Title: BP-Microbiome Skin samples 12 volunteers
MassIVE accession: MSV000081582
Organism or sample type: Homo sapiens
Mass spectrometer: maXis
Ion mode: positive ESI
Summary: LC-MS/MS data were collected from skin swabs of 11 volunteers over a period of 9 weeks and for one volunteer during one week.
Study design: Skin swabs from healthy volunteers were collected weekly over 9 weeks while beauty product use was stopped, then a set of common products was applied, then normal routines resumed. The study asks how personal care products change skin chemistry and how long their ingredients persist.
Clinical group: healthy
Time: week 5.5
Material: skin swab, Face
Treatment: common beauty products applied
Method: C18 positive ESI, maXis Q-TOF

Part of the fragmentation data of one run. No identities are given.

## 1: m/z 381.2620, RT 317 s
mz,intensity
381.265,999
161.094,258
210.193,235
299.199,230
379.242,230
379.210,221
375.224,198
229.118,180
249.145,175
172.944,152

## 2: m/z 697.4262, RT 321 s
mz,intensity
97.063,999
409.180,931
185.100,837
265.140,796
407.212,796
297.122,783
453.224,769
541.070,756
409.268,742
623.459,729

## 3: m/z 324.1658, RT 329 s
mz,intensity
85.029,999
111.084,827
152.080,813
149.079,785
145.044,727
176.082,713
142.938,670
289.161,613
287.160,599
157.065,556

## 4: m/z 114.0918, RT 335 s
mz,intensity
114.093,999
86.059,210
97.981,105

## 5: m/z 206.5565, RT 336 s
mz,intensity
105.033,999
195.048,367
93.067,189
134.989,173
197.031,157
197.011,151
179.003,128
160.996,122
106.038,120
135.095,106

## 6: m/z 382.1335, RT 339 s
mz,intensity
263.127,999
289.222,970
382.129,970
332.732,926
215.170,911
331.218,896
380.254,808
253.133,764
365.141,661
173.155,632

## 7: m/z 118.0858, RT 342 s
mz,intensity
118.087,999
77.096,180

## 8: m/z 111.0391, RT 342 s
mz,intensity
98.513,999
87.004,710
99.532,480
108.518,480
90.527,434
108.536,394
97.027,368
89.504,322

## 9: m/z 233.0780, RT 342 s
mz,intensity
233.075,999
141.130,363
85.101,337
217.193,298
192.119,279
215.133,272

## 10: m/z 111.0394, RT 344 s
mz,intensity
87.009,999
108.017,944
88.027,790
91.025,790
99.015,626
97.029,461
87.102,220
108.069,154
107.889,66

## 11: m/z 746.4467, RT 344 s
mz,intensity
163.059,999
325.115,848
85.026,657
332.696,565
127.040,480
415.214,480
336.226,467
350.965,467
325.171,460
145.051,453

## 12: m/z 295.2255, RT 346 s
mz,intensity
279.238,999
111.117,951
121.062,806
255.231,774
123.114,758
295.223,644
82.891,97

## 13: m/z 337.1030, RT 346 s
mz,intensity
337.105,999
279.098,240
287.166,226
98.987,219
315.183,212
279.171,209
225.181,191
229.121,188
132.983,185
97.091,174

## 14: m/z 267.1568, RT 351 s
mz,intensity
267.159,999
151.118,460
240.208,411
115.073,392
221.027,386
151.149,355
203.177,319
251.204,239
169.016,67

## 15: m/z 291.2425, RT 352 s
mz,intensity
291.243,999
141.101,333
95.082,306
241.001,264
160.066,198
231.212,198
175.153,195
158.055,192
232.255,192
133.102,189

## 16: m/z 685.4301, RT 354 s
mz,intensity
685.427,999
201.173,708
682.362,554
155.142,545
323.109,545
474.138,545
391.319,536
481.303,536
223.125,527
265.188,527

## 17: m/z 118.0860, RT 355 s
mz,intensity
118.086,999
100.020,165

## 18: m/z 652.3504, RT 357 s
mz,intensity
355.154,999
331.285,724
313.276,659
278.192,594
423.212,558
282.165,543
647.912,507
250.138,478
167.104,470
614.369,470

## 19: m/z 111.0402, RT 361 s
mz,intensity
97.033,999
87.004,566
96.011,433

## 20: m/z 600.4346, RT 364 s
mz,intensity
227.199,999
583.399,378
600.432,330
228.212,272
133.085,270
518.369,233
189.113,188
420.696,180
241.276,172
121.062,169

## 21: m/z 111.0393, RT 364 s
mz,intensity
107.516,999
98.512,949
99.527,562
89.463,117

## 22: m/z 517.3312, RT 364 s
mz,intensity
517.332,999
331.200,284
155.100,245
135.112,237
179.067,233
163.111,225
171.118,221
219.125,221
247.182,221
341.205,221

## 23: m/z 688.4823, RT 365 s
mz,intensity
227.199,999
688.477,825
671.459,305
177.110,300
239.156,300
191.106,288
133.084,279
485.269,271
654.237,271
467.332,267

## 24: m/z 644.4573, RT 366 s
mz,intensity
227.200,999
627.426,405
228.200,323
644.459,305
396.290,161
507.383,149
239.153,145
473.969,140
580.284,138
183.130,134

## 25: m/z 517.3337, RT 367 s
mz,intensity
517.332,999
134.108,157
138.095,155
391.256,155
207.134,148
225.118,148
248.013,148
303.810,148
235.121,143
125.091,141

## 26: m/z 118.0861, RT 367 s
mz,intensity
118.086,999
100.024,256

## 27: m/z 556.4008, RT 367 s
mz,intensity
227.200,999
539.377,376
228.200,251
540.386,212
556.400,186
109.104,135
307.187,130
411.172,112
364.150,104
541.400,104

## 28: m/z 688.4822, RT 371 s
mz,intensity
227.200,999
688.484,575
671.464,554
133.086,255
228.202,159
633.371,144
101.060,135
226.870,123
686.433,121
201.111,116

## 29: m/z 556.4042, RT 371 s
mz,intensity
227.200,999
539.377,782
89.057,184
556.397,168
371.163,150
540.385,147
327.203,131
422.264,129
110.101,125
228.205,125

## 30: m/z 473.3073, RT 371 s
mz,intensity
473.310,999
377.325,905
439.309,570
276.147,490
427.341,422
378.330,409
138.909,382
195.124,375
223.205,369
149.138,362

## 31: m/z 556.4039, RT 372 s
mz,intensity
227.200,999
228.203,360
539.382,347
133.085,267
556.402,247
495.211,152
435.350,150
102.064,143
209.116,143
143.106,140

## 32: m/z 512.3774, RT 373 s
mz,intensity
227.200,999
495.347,282
228.203,232
443.204,197
225.152,184
211.142,179
390.318,172
147.081,169
383.105,169
259.134,161

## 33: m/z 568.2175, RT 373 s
mz,intensity
149.060,999
341.102,361
193.088,254
342.107,150
105.032,129
443.200,107
140.067,105
222.114,105
209.116,102
259.890,101

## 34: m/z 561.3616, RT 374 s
mz,intensity
561.358,999
283.175,131
190.129,113
186.127,101
141.165,98
147.122,98
235.097,97
135.082,95
163.158,91
199.123,91

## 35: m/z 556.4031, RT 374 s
mz,intensity
227.200,999
539.377,409
133.088,253
540.373,236
228.206,231
176.108,175
152.075,173
345.257,141
99.080,138
519.333,138

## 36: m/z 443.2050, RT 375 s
mz,intensity
443.203,999
363.312,226
123.078,139
328.225,139
313.175,133
169.194,131
388.787,131
165.161,126
227.230,126
251.151,116

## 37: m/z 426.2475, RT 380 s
mz,intensity
243.159,999
149.060,761
105.034,391
244.161,324
150.063,263
409.218,240
215.130,194
408.223,189
109.063,171
197.112,166

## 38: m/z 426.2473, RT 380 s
mz,intensity
243.163,999
149.056,644
99.080,488
150.065,481
173.053,439
101.062,391
124.086,391
408.151,385
244.159,379
105.040,349

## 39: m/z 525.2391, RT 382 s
mz,intensity
525.241,999
445.285,501
443.335,410
261.164,352
89.060,319
401.258,303
227.128,299
158.961,274
169.119,265
420.179,265

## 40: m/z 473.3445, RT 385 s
mz,intensity
473.344,999
89.059,424
453.432,320
102.064,255
470.384,251
80.054,248
157.095,231
105.068,214
271.208,214
329.245,200

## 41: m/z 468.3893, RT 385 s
mz,intensity
468.384,999
451.363,662
133.081,456
85.099,412
121.062,400
177.109,400
245.151,400
445.257,393
233.152,375
227.197,362

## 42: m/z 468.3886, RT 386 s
mz,intensity
133.087,999
140.095,838
177.125,838
147.115,826
89.067,804
189.130,769
282.156,712
407.340,666
145.046,654
249.057,643

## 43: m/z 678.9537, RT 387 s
mz,intensity
677.348,999
87.045,419
291.231,396
247.203,383
600.454,376
557.404,364
177.113,298
89.062,282
133.087,277
619.307,231

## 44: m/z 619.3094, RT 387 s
mz,intensity
619.310,999
499.362,107
500.363,37
499.411,28
177.113,27
117.092,26
221.140,24
539.414,23
339.242,22
265.100,18

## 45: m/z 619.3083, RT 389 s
mz,intensity
619.309,999
499.359,157
177.112,121
539.413,89
221.156,83
199.117,82
235.155,79
290.982,78
239.079,75
265.949,68

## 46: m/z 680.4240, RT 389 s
mz,intensity
600.465,999
133.084,561
583.445,278
601.470,278
678.356,248
177.114,237
677.344,206
584.440,177
678.453,154
221.127,144

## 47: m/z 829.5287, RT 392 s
mz,intensity
732.544,999
227.126,436
133.085,328
733.546,266
221.145,233
737.503,233
301.282,200
483.356,189
228.129,186
477.125,186

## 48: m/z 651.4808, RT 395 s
mz,intensity
337.236,999
338.229,215
570.456,126
265.185,106
291.200,103
144.081,101
293.109,101
293.181,93
216.751,88
500.711,87

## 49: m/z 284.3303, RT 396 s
mz,intensity
284.331,999
265.250,101
205.208,96
141.142,70
109.096,67
267.199,64
135.115,61
141.158,57
214.803,55
129.094,54

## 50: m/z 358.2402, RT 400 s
mz,intensity
341.216,999
283.202,637
108.106,577
159.014,533
277.215,503
109.104,488
229.257,481
163.075,466
305.245,459
326.194,459

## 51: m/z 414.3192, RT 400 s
mz,intensity
188.126,999
271.155,493
414.320,451
397.295,424
151.101,405
206.139,391
226.954,313
287.109,309
253.216,276
329.191,272

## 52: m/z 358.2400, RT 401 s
mz,intensity
341.217,999
131.082,804
336.182,672
329.184,628
121.106,557
356.412,557
324.294,521
91.057,504
140.998,486
235.966,477

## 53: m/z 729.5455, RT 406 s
mz,intensity
325.235,999
177.111,757
321.235,676
428.309,676
427.303,647
715.518,595
299.133,439
117.092,416
203.106,410
455.305,404

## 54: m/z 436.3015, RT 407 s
mz,intensity
436.304,999
421.353,239
295.790,98
421.422,88
401.161,81
422.345,81
85.104,74
133.084,74
239.143,74
309.107,71

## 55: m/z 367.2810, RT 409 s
mz,intensity
367.284,999
365.138,589
80.950,322
113.066,258
322.235,249
255.155,216
341.220,207
177.130,193
116.983,64
303.180,55

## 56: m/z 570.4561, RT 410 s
mz,intensity
570.457,999
553.436,389
554.434,277
133.084,180
255.233,142
487.358,120
227.239,108
85.103,106
287.170,100
178.119,99

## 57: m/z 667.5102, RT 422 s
mz,intensity
351.250,999
664.469,378
665.465,372
323.263,320
491.369,255
339.249,239
199.145,236
227.137,226
175.997,217
101.097,213

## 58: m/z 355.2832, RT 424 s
mz,intensity
355.278,999
303.274,425
93.089,413
245.232,413
342.234,327
147.122,293
179.118,276
215.179,276
312.767,276
333.146,276

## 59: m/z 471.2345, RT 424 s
mz,intensity
471.234,999
469.372,464
469.326,388
150.103,379
221.134,355
452.258,355
154.089,341
328.143,331
188.127,327
173.077,322

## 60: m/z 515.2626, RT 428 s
mz,intensity
515.261,999
450.309,152
435.366,142
151.076,108
352.254,97
131.082,94
133.088,92
245.139,92
479.373,88
186.122,85

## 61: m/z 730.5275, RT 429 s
mz,intensity
377.267,999
283.272,798
255.234,717
378.276,612
141.134,604
515.265,588
397.209,564
434.284,564
465.293,516
256.281,508

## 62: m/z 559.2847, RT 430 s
mz,intensity
559.285,999
251.085,171
491.109,166
102.068,153
503.419,153
403.284,148
378.934,143
557.395,143
140.069,141
544.382,139

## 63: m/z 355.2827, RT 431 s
mz,intensity
355.279,999
349.336,546
263.214,420
82.010,406
166.090,386
253.292,386
313.287,366
338.297,366
109.102,353
204.184,346

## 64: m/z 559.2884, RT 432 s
mz,intensity
559.288,999
479.392,89
439.342,78
221.146,47
135.123,43
269.248,41
177.115,39
522.268,38
213.108,38
144.883,37

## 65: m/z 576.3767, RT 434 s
mz,intensity
496.422,999
479.390,556
497.419,301
133.085,279
480.399,212
177.114,169
283.175,140
285.273,135
89.063,129
438.321,116

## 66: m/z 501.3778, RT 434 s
mz,intensity
501.376,999
158.964,697
499.375,631
165.125,379
147.040,362
395.724,346
273.179,324
405.420,318
439.320,296
166.085,280

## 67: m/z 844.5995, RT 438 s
mz,intensity
133.085,999
844.597,911
281.243,889
282.266,430
213.184,386
427.147,375
237.223,364
261.218,359
841.636,359
325.266,342

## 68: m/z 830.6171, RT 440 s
mz,intensity
830.624,999
269.244,504
441.218,359
497.354,337
454.406,307
99.083,289
157.150,289
328.979,289
475.230,285
337.116,272

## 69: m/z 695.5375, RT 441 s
mz,intensity
365.265,999
273.231,234
177.111,229
117.094,194
99.046,189
265.162,180
224.136,175
324.003,170
353.262,170
267.147,167

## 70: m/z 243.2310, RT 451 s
mz,intensity
243.228,999
227.038,767
209.082,755
85.099,732
177.984,697
161.094,651
177.160,604
226.182,476

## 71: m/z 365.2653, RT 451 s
mz,intensity
365.265,999
299.192,465
147.084,438
89.059,410
99.114,390
269.854,376
341.172,376
348.307,363
152.100,356
250.091,356

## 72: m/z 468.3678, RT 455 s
mz,intensity
188.128,999
468.374,427
206.135,215
124.991,187
297.146,157
135.121,152
311.253,148
362.253,148
99.082,143
76.073,138

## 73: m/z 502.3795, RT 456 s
mz,intensity
502.381,999
190.115,350
500.401,304
265.243,299
259.284,295
458.982,295
465.354,295
298.687,290
405.353,290
109.102,285

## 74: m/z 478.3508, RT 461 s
mz,intensity
478.350,999
269.253,140
152.038,108
175.152,105
200.030,99
217.111,95
259.128,90
299.261,90
337.123,88
441.335,88

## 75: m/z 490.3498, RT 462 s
mz,intensity
490.346,999
475.295,560
363.175,421
251.047,250
149.060,186
307.104,171
364.184,150
308.112,143
186.129,141
438.312,141

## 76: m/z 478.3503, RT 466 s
mz,intensity
478.348,999
187.140,181
95.086,147
266.946,132
259.044,125
298.295,125
424.362,125
202.107,119
247.225,114
283.255,114

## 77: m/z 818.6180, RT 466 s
mz,intensity
818.619,999
173.155,549
245.142,506
505.290,478
446.365,443
177.118,436
196.099,436
792.136,436
98.924,429
391.198,422

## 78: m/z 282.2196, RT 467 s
mz,intensity
282.222,999
134.098,156
263.236,101
228.130,89
211.133,75
125.129,74
258.961,72
210.129,71
203.174,67
93.877,60

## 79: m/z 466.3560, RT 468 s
mz,intensity
449.385,999
422.349,980
449.242,714
80.950,657
296.081,647
401.169,628
239.146,609
133.083,580
99.080,571
90.979,523

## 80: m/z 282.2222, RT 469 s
mz,intensity
282.219,999
147.009,355
242.262,235
207.180,222
211.134,213
193.151,40

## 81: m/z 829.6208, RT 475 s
mz,intensity
231.197,999
173.154,741
115.111,468
175.135,415
289.238,410
232.201,405
102.070,363
177.123,363
201.116,352
188.133,347

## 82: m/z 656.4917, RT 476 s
mz,intensity
656.490,999
310.279,906
249.151,752
309.275,690
400.815,690
121.104,628
157.087,618
640.656,618
653.504,618
166.088,608

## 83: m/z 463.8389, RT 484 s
mz,intensity
173.155,999
115.113,748
175.131,632
231.198,567
273.166,548
455.322,483
185.132,438
244.159,438
215.138,425
233.177,412

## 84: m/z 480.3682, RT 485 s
mz,intensity
480.368,999
436.371,106
127.038,86
435.369,80
98.083,79
447.340,79
477.347,78
78.874,77
181.161,73
224.130,71

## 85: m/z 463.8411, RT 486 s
mz,intensity
115.111,999
214.151,760
173.155,718
233.173,487
175.132,481
81.034,390
185.135,369
231.196,324
455.328,306
85.032,291

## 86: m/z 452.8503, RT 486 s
mz,intensity
173.151,999
117.090,967
115.111,600
175.131,536
116.116,451
233.177,427
231.200,423
243.188,350
145.128,330
115.135,322

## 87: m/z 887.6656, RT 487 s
mz,intensity
173.154,999
115.112,963
887.664,351
101.096,312
231.198,310
191.167,251
175.133,206
597.452,179
309.296,172
885.027,167

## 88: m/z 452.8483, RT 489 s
mz,intensity
115.112,999
173.157,647
175.133,609
398.276,484
117.095,465
450.329,459
241.199,452
185.130,427
115.077,402
81.032,396

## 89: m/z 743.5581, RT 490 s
mz,intensity
115.111,999
173.154,675
243.176,621
175.135,572
269.717,549
272.194,522
174.160,495
81.031,450
307.245,432
327.757,414

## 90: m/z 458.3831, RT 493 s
mz,intensity
188.126,999
458.388,812
206.177,477
175.149,403
188.161,403
95.084,392
321.197,369
443.241,369
291.281,358
259.169,346

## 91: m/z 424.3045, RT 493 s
mz,intensity
241.219,999
149.060,857
150.061,607
242.222,465
242.265,437
140.067,403
367.192,386
323.278,352
402.767,335
156.948,301

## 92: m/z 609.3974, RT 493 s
mz,intensity
609.397,999
376.939,387
133.086,331
283.255,326
353.233,326
155.180,311
300.852,306
212.986,301
401.297,301
459.331,280

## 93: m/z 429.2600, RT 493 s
mz,intensity
429.259,999
111.082,176
318.098,173
97.064,171
321.165,171
109.100,159
151.113,154
316.851,152
109.065,149
170.111,149

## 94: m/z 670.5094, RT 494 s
mz,intensity
670.506,999
133.087,445
157.107,357
221.149,331
240.153,326
178.111,321
113.060,300
177.109,300
625.511,300
364.318,295

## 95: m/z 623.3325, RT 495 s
mz,intensity
623.333,999
467.215,232
161.095,170
601.016,126
329.176,114
621.453,114
165.034,110
162.095,109
351.162,109
199.036,101

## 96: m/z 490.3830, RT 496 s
mz,intensity
173.154,999
214.155,690
115.113,626
233.173,392
327.761,294
145.121,287
117.089,279
243.166,275
174.158,268
269.714,256

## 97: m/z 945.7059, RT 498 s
mz,intensity
173.152,999
231.194,614
115.111,528
289.238,353
945.705,283
944.000,264
860.337,239
83.942,216
160.146,210
375.200,210

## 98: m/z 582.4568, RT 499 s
mz,intensity
582.461,999
280.895,358
307.156,318
186.129,298
239.143,298
80.948,288
246.126,288
135.114,282
311.235,278
292.231,262

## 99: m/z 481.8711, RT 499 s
mz,intensity
115.112,999
173.152,680
117.091,563
175.130,412
231.194,360
233.172,356
214.149,283
429.279,240
349.260,231
174.158,213

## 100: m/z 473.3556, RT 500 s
mz,intensity
117.092,999
115.112,934
188.128,895
173.159,692
175.134,548
181.957,536
116.871,464
189.001,450
371.210,398
176.134,392

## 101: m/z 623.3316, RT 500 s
mz,intensity
623.335,999
620.430,382
167.137,301
242.853,266
460.861,251
532.476,251
354.197,247
286.840,243
368.259,224
293.204,216

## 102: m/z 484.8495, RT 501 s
mz,intensity
115.112,999
117.092,566
214.154,356
231.197,353
233.177,353
173.151,342
233.199,335
291.212,283
81.030,251
95.053,248

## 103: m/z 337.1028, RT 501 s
mz,intensity
337.105,999
335.287,285
225.164,272
124.122,267
251.842,267
114.102,258
107.083,253
107.098,253
151.145,253
273.245,244

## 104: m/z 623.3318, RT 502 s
mz,intensity
623.334,999
511.208,183
313.268,111
621.431,111
537.059,109
505.353,107
605.414,105
158.143,103
414.319,98
437.339,98

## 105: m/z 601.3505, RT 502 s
mz,intensity
189.056,999
471.218,620
321.146,308
161.096,221
322.152,201
282.158,172
161.059,169
135.045,155
582.510,153
473.224,146

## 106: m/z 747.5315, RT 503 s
mz,intensity
747.523,999
117.093,728
269.720,655
177.117,649
115.113,604
205.185,474
349.217,446
115.135,440
133.087,440
278.740,423

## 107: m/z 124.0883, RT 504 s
mz,intensity
124.088,999
83.061,214

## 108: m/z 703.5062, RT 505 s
mz,intensity
703.508,999
177.107,498
144.074,431
694.998,343
124.084,315
421.231,280
113.134,277
89.060,270
295.698,270
490.361,270

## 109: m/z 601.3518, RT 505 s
mz,intensity
471.218,999
256.107,884
215.108,642
295.094,575
472.227,496
296.099,464
135.042,424
231.197,281
345.139,274
133.084,258

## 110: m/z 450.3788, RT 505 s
mz,intensity
149.060,999
267.235,271
150.065,263
450.383,228
223.207,226
268.241,207
433.301,195
405.353,172
192.960,153
405.421,145

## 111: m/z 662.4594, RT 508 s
mz,intensity
659.980,999
662.461,957
659.482,842
133.087,690
177.118,529
166.095,436
660.481,423
317.711,381
660.373,351
318.211,339

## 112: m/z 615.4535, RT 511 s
mz,intensity
615.452,999
133.087,411
607.438,388
449.314,317
177.113,311
607.949,301
377.216,281
585.425,261
562.829,254
606.952,241

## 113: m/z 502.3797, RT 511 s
mz,intensity
115.110,999
117.092,882
175.133,612
173.157,588
233.175,453
229.144,392
203.177,378
313.273,373
237.226,331
97.064,318

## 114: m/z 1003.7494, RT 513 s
mz,intensity
173.154,999
115.113,603
117.091,406
231.196,383
249.200,300
174.159,285
1003.748,238
175.132,233
970.002,215
133.100,205

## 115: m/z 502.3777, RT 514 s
mz,intensity
117.090,999
174.157,532
173.157,516
187.063,508
101.095,483
145.125,475
115.114,467
311.285,467
103.075,451
227.946,451

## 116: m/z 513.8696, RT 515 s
mz,intensity
117.091,999
173.153,858
185.134,721
115.112,651
214.154,560
175.133,469
209.036,424
231.199,383
233.174,379
258.181,379

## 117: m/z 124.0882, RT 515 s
mz,intensity
124.087,999
123.088,248
124.051,235
124.219,166
123.294,111
124.518,107
124.334,94
124.290,43

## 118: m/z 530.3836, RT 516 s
mz,intensity
133.085,999
89.060,968
384.236,678
144.078,673
177.114,673
519.382,663
392.747,641
510.369,641
518.886,641
522.368,610
